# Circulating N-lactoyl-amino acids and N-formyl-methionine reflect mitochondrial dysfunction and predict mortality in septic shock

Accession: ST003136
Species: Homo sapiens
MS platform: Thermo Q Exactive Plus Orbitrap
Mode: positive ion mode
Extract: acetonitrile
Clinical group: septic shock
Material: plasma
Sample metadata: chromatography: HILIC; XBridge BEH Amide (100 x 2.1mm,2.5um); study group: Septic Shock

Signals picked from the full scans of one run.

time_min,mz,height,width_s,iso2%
1.41,123.079,3.7e8,4,-
1.41,124.087,1.9e8,5,-
1.41,139.074,5.5e6,6,-
1.41,99.055,3.4e6,4,-
1.41,137.095,2.0e6,6,-
1.41,84.056,1.7e6,5,-
1.43,98.071,2.5e6,5,-
1.47,346.122,6.0e7,5,4
1.47,198.058,1.1e7,5,5
1.47,88.076,1.2e6,5,-
1.47,151.099,1.0e6,6,-
1.49,834.599,5.8e6,6,-
1.49,792.589,2.4e6,6,-
1.49,832.584,2.0e6,6,-
1.49,80.049,1.4e6,6,-
1.49,820.619,1.3e6,6,-
1.49,363.216,1.3e6,6,-
1.49,149.117,1.1e6,6,-
1.50,782.569,1.2e8,7,-
1.50,810.599,3.7e7,6,24
1.50,808.583,3.6e7,6,-
1.50,806.568,2.6e7,5,-
1.50,780.553,1.5e7,6,-
1.50,794.604,8.4e6,6,-
1.50,768.589,7.5e6,6,20
1.50,836.614,5.1e6,6,24
1.50,766.573,4.8e6,6,-
1.50,87.062,3.3e6,5,-
1.50,796.583,1.9e6,6,-
1.50,89.841,1.8e6,5,-
1.50,90.065,1.8e6,6,-
1.50,822.634,9.5e5,7,27
1.52,784.583,5.5e7,7,-
1.52,84.507,2.6e6,4,-
1.52,87.174,2.6e6,6,-
1.52,742.574,1.3e6,7,-
1.52,84.619,1.2e6,4,-
1.54,786.599,5.4e7,9,16
1.54,756.553,1.7e7,7,-
1.54,152.070,5.2e6,7,-
1.54,86.950,4.8e6,7,-
1.54,772.584,4.2e6,9,-
1.54,184.073,3.0e6,12,-
1.54,87.398,2.7e6,5,-
1.54,768.552,1.8e6,9,-
1.54,744.589,1.5e6,9,-
1.54,87.510,1.3e6,7,-
1.54,770.567,1.1e6,8,-
1.54,98.984,1.0e6,11,-
1.56,758.569,2.8e8,7,-
1.56,760.583,1.3e8,8,10
1.56,84.395,7.7e6,7,-
1.56,730.537,3.9e6,6,-
1.56,744.553,3.7e6,7,-
1.56,740.522,1.1e6,8,-
1.58,732.553,4.1e7,7,16
1.58,84.284,1.5e7,8,-
1.58,746.568,4.1e6,8,15
1.58,706.537,2.8e6,7,14
1.58,84.282,2.0e6,7,-
1.58,716.522,1.8e6,7,-
1.58,774.598,1.5e6,9,-
1.58,704.522,1.5e6,6,-
1.58,746.604,1.4e6,8,12
1.58,718.537,1.0e6,8,-
1.58,81.504,9.3e5,7,-
1.60,195.088,1.9e7,6,-
1.60,330.170,3.0e6,5,-
1.62,310.216,3.5e8,6,2
1.62,703.574,1.1e7,6,9
1.62,403.360,9.7e6,6,4
1.62,701.558,8.3e6,6,-
1.62,265.159,6.9e6,6,-
1.62,362.116,5.9e6,11,5
1.62,207.149,4.3e6,7,-
1.62,675.543,4.0e6,6,7
1.62,426.357,2.2e6,6,-
1.62,729.589,2.0e6,6,-
1.62,114.091,1.8e6,5,-
1.62,689.558,1.8e6,6,-
1.62,400.342,1.0e6,5,-
1.62,774.563,1.0e6,5,-
1.62,158.117,9.9e5,8,-
1.64,278.190,2.3e7,5,2
1.64,381.367,1.3e7,6,2
1.64,214.089,1.8e6,11,4
1.64,811.666,1.3e6,7,-
1.66,299.139,1.4e6,7,-
1.66,583.254,1.1e6,7,-
1.68,522.355,9.0e6,6,-
1.68,524.371,6.4e6,6,5
1.68,544.339,1.9e6,6,-
1.68,114.091,1.4e6,13,-
1.68,326.211,1.4e6,6,-
1.70,496.339,5.8e7,5,5
1.70,520.339,5.7e6,5,-
1.70,80.049,1.1e6,29,-
1.70,482.324,9.6e5,6,-
1.72,494.324,2.2e6,6,-
1.72,416.315,1.9e6,6,-
1.72,342.263,9.7e5,6,-
1.74,100.076,5.6e6,4,-
1.82,177.102,1.3e7,12,-
1.84,100.076,4.2e7,10,-
1.84,181.072,1.2e7,13,-
1.84,101.079,2.4e6,10,-
1.84,144.102,9.3e5,11,-
1.86,381.367,4.1e6,7,3
1.90,245.070,1.7e7,13,4
1.90,213.098,1.4e6,12,-
1.92,207.059,7.6e6,17,5
1.94,123.055,2.6e6,12,-
1.96,175.086,2.1e6,14,-
2.07,185.128,2.1e7,15,-
2.07,126.091,1.8e6,15,-
2.07,251.175,1.3e6,18,-
2.09,243.181,9.3e5,15,-
2.13,193.097,3.9e6,14,-
2.13,243.054,1.4e6,42,-
2.13,205.122,1.2e6,21,-
2.17,428.069,2.6e6,23,8
2.17,116.071,9.3e5,12,-
2.23,153.066,1.3e7,15,1
2.23,240.159,8.9e6,22,1
2.23,522.355,1.4e6,32,-
2.23,524.371,1.1e6,31,5
2.23,169.097,9.6e5,21,-
2.35,290.139,4.6e7,15,2
2.35,496.339,9.9e6,27,5
2.35,316.248,1.8e6,30,-
2.35,328.248,1.1e6,30,3
2.35,518.321,1.0e6,12,-
2.37,348.191,2.9e6,15,3
2.48,312.120,1.2e6,19,-
2.54,314.232,1.9e6,30,-
2.56,167.079,1.2e6,6,-
2.60,121.072,2.4e6,9,-
2.64,172.040,1.8e6,9,5
2.66,291.236,1.2e7,24,2
2.66,288.217,2.5e6,24,1
2.66,310.201,1.3e6,25,2
2.69,116.071,2.5e6,14,-
2.81,128.082,1.6e6,10,-
3.00,450.321,2.9e6,41,-
3.00,432.311,1.7e6,43,-
3.00,305.085,1.2e6,11,-
3.00,472.303,1.2e6,35,5
3.00,308.085,1.1e6,11,-
3.00,151.061,1.1e6,14,-
3.00,414.300,1.0e6,43,4
3.11,159.028,9.1e6,6,-
3.11,175.002,2.0e6,6,7
3.13,286.201,4.0e6,15,-
3.13,295.066,1.7e6,6,-
3.15,137.046,5.7e7,7,-
3.15,375.261,1.6e7,7,-
3.15,247.144,1.4e6,12,-
3.15,472.269,1.2e6,8,4
3.15,265.158,9.4e5,8,-
3.17,749.515,3.6e6,8,11
3.19,250.104,9.3e6,6,-
3.19,113.034,1.3e6,6,-
3.22,114.062,5.6e6,5,9
3.22,136.048,4.0e6,9,-
3.22,100.076,2.1e6,12,-
3.22,249.107,1.8e6,8,-
3.22,114.025,1.3e6,6,-
3.22,114.073,1.2e6,14,-
3.24,114.072,3.0e6,14,-
3.24,114.106,1.5e6,6,-
3.26,227.125,1.1e8,9,-
3.26,339.141,9.6e5,12,-
3.28,114.066,9.0e8,12,-
3.28,115.069,4.1e7,12,-
3.28,115.063,9.9e6,12,-
3.28,228.122,2.4e6,9,-
3.30,300.155,1.4e6,12,-
3.32,114.062,6.5e6,9,-
3.32,114.106,1.4e6,6,-
3.34,114.063,5.2e6,4,-
3.36,166.072,3.6e6,10,-
3.38,200.128,7.5e6,6,-
3.42,115.050,2.6e6,9,-
3.44,260.185,5.8e6,10,1
3.44,247.092,2.7e6,9,-
3.46,271.092,1.4e6,10,-
3.57,181.053,5.1e6,10,4
3.57,163.042,1.1e6,10,5
3.65,432.311,2.3e6,6,5
3.65,414.300,2.1e6,7,4
3.67,91.054,1.3e6,5,-
3.69,265.118,6.7e7,5,1
3.69,130.050,8.4e6,6,-
3.69,280.154,4.2e6,7,1
3.69,713.066,3.2e6,25,80
3.69,338.050,2.8e6,19,-
3.69,711.069,2.7e6,25,-
3.69,340.047,2.2e6,20,-
3.69,100.051,2.0e6,10,-
3.69,248.092,1.9e6,6,-
3.69,84.044,1.8e6,6,-
3.69,717.060,1.5e6,23,39
3.69,336.053,1.4e6,20,-
3.69,709.072,1.4e6,25,-
3.69,446.053,1.3e6,23,-
3.69,129.066,1.2e6,5,-
3.69,444.056,1.2e6,23,-
3.69,247.108,1.1e6,5,-
3.69,181.072,9.9e5,12,-
3.69,342.044,9.8e5,20,-
3.69,147.076,9.4e5,5,-
3.69,199.082,9.2e5,18,-
3.71,304.212,1.6e6,8,2
3.73,313.085,2.2e6,5,4
3.73,203.048,9.9e5,4,-
3.73,170.117,9.6e5,6,-
3.77,130.061,5.9e6,7,2
3.79,255.226,3.3e7,7,1
3.79,286.140,2.4e6,9,1
3.79,466.316,2.1e6,7,5
3.79,121.028,1.6e6,6,-
3.79,430.295,1.0e6,6,-
3.81,246.170,4.4e6,11,1
3.83,146.027,9.1e6,6,4
3.85,137.046,1.8e6,5,-
3.87,257.226,9.8e5,5,-
3.92,122.081,1.1e6,14,5
4.04,118.086,1.4e6,59,-
4.04,244.154,1.3e6,7,-
4.04,118.123,1.2e6,6,17
4.06,249.061,1.5e6,7,-
4.06,159.092,1.4e6,6,-
4.08,205.097,3.2e7,7,1
4.08,175.071,3.0e7,8,1
4.08,188.070,2.5e7,6,-
4.08,227.079,4.2e6,7,-
4.08,86.096,3.7e6,9,-
4.08,243.053,2.7e6,7,8
4.08,149.060,2.4e6,4,-
4.10,259.049,1.2e7,5,5
4.10,144.081,1.1e6,8,-
4.12,166.086,4.0e8,7,-
4.12,120.081,2.1e8,7,-
4.12,121.084,1.8e7,7,-
4.12,103.054,1.5e7,5,-
4.12,118.065,4.5e6,6,7
4.12,131.049,3.9e6,7,-
4.12,107.049,2.3e6,6,-
4.12,136.076,1.9e6,5,-
4.12,595.349,1.5e6,7,10
4.12,167.083,1.5e6,8,9
4.12,91.054,1.4e6,8,-
4.12,190.086,1.4e6,7,-
4.12,146.060,1.4e6,11,-
4.14,235.173,3.3e7,8,1
4.14,209.092,2.9e7,7,1
4.14,231.074,1.0e7,7,-
4.14,192.065,7.1e6,7,-
4.14,94.065,2.8e6,6,-
4.14,253.056,1.6e6,8,-
4.16,232.154,1.9e7,7,1
4.16,591.317,2.6e6,8,-
4.16,593.333,1.7e6,8,-
4.16,281.113,1.4e6,6,-
4.16,247.048,1.3e6,8,-
4.18,210.050,2.0e6,12,-
4.18,296.149,1.9e6,7,-
4.20,246.108,5.6e6,6,-
4.20,173.092,1.1e6,7,-
4.24,86.096,3.3e7,5,-
4.26,132.102,1.3e8,7,-
4.26,86.096,3.6e7,7,-
4.26,133.105,8.7e6,7,-
4.26,87.100,2.1e6,7,-
4.26,146.117,1.3e6,6,-
4.28,257.074,1.0e6,7,-
4.32,267.059,5.4e6,7,1
4.34,481.132,4.1e6,7,7
4.34,503.114,1.3e6,6,9
4.34,115.087,9.7e5,11,-
4.36,241.070,5.5e6,7,-
4.36,142.086,2.4e6,7,-
4.36,220.118,1.1e6,6,-
4.36,276.180,9.8e5,7,-
4.36,242.100,9.4e5,6,-
4.38,202.119,1.4e7,9,-
4.38,246.108,1.1e7,6,1
4.40,100.076,2.5e6,6,-
4.40,268.090,1.0e6,7,-
4.42,84.081,1.1e6,4,-
4.44,133.105,2.4e6,6,-
4.46,130.086,1.5e7,6,-
4.46,84.081,2.7e6,5,-
4.48,86.096,1.8e7,7,-
4.50,104.107,2.9e6,4,-
4.50,204.087,9.4e5,9,-
4.52,139.050,6.6e6,5,-
4.52,244.079,6.0e6,9,2
4.52,146.081,5.2e6,5,-
4.52,168.063,4.9e6,5,-
4.52,114.055,1.8e6,6,-
4.52,132.066,1.2e6,4,-
4.54,86.060,8.4e6,5,-
4.54,158.118,1.7e6,6,-
4.56,218.139,2.3e7,7,1
4.56,221.157,2.3e7,7,1
4.56,150.058,2.2e7,7,4
4.56,133.032,7.0e6,7,4
4.58,104.107,3.4e7,5,-
4.58,86.096,2.2e6,7,-
4.62,241.070,6.4e7,8,-
4.62,481.132,6.2e7,7,8
4.62,242.067,5.4e6,8,-
4.62,503.114,5.3e6,10,6
4.62,140.068,4.4e6,10,-
4.62,374.035,2.4e6,10,8
4.62,418.024,1.1e6,10,8
4.62,396.043,1.1e6,7,8
4.62,144.095,9.7e5,8,-
4.64,257.147,5.4e6,6,-
4.66,118.086,2.2e8,8,-
4.66,261.181,3.0e7,5,1
4.66,287.196,2.4e7,5,1
4.66,235.165,1.5e7,6,-
4.66,119.090,1.3e7,8,-
4.66,247.201,4.7e6,7,-
4.66,283.163,3.9e6,6,-
4.66,166.084,3.2e6,7,-
4.66,221.186,2.5e6,7,-
4.66,309.178,1.5e6,5,-
4.68,144.102,2.4e8,8,-
4.68,130.086,1.9e7,7,-
4.68,145.105,1.8e7,8,-
4.68,84.081,2.0e6,7,-
4.72,202.155,6.0e6,6,-
4.72,176.139,3.8e6,6,-
4.74,411.049,2.2e6,8,-
4.74,98.096,1.0e6,6,-
4.76,165.055,1.2e7,5,1
4.76,123.044,3.7e6,5,-
4.76,132.102,1.3e6,5,-
4.76,166.086,1.0e6,21,-
4.78,104.107,8.4e7,9,-
4.78,182.081,5.6e7,7,-
4.78,136.076,1.1e7,7,-
4.78,105.110,4.6e6,8,-
4.78,119.049,2.0e6,7,-
4.78,147.044,1.8e6,7,-
4.78,91.054,1.2e6,7,10
4.82,138.055,1.5e8,6,-
4.82,72.081,5.7e6,4,-
4.82,180.049,2.9e6,18,-
4.82,391.101,1.8e6,8,3
4.82,196.108,1.7e6,6,-
4.82,160.037,1.4e6,6,-
4.82,246.108,1.3e6,7,-
4.82,509.176,1.0e6,5,-
4.84,350.084,4.0e6,6,2
4.84,152.071,1.6e6,7,-
4.84,345.129,1.6e6,7,-
4.84,366.058,1.5e6,6,5
4.86,72.081,1.8e7,5,-
4.86,148.097,7.1e6,6,-
4.86,445.181,2.1e6,6,4
4.86,148.004,1.7e6,5,-
4.86,188.103,1.5e6,7,7
4.88,160.097,2.7e7,7,1
4.88,218.150,1.6e6,7,-
4.88,158.067,1.5e6,11,-
4.90,126.022,2.4e7,7,4
4.90,72.081,1.6e7,5,-
4.92,145.134,2.0e6,6,-
4.92,262.165,1.3e6,6,-
4.94,86.096,4.8e6,7,-
4.94,171.076,1.8e6,8,-
4.96,104.071,8.7e6,6,-
4.96,169.986,1.9e6,14,-
4.98,85.028,2.8e6,6,-
5.00,204.123,2.2e8,8,1
5.00,207.142,7.9e7,8,1
5.00,146.081,5.3e6,7,-
5.02,229.155,3.6e7,7,-
5.02,226.105,2.7e6,6,-
5.02,219.026,1.5e6,13,8
5.02,116.066,1.2e6,8,-
5.02,246.095,9.5e5,6,-
5.04,186.112,2.9e7,7,-
5.04,208.094,1.0e7,5,-
5.04,130.086,1.0e7,8,-
5.04,70.065,7.2e6,5,-
5.04,137.071,3.4e6,9,-
5.04,140.068,1.2e6,5,-
5.04,233.063,1.0e6,7,-
5.04,84.081,9.2e5,8,-
5.05,116.071,4.0e8,8,-
5.05,205.068,2.4e7,7,1
5.05,117.074,2.2e7,8,-
5.05,199.069,2.0e6,6,-
5.05,389.136,1.3e6,8,-
5.07,203.053,8.7e7,14,1
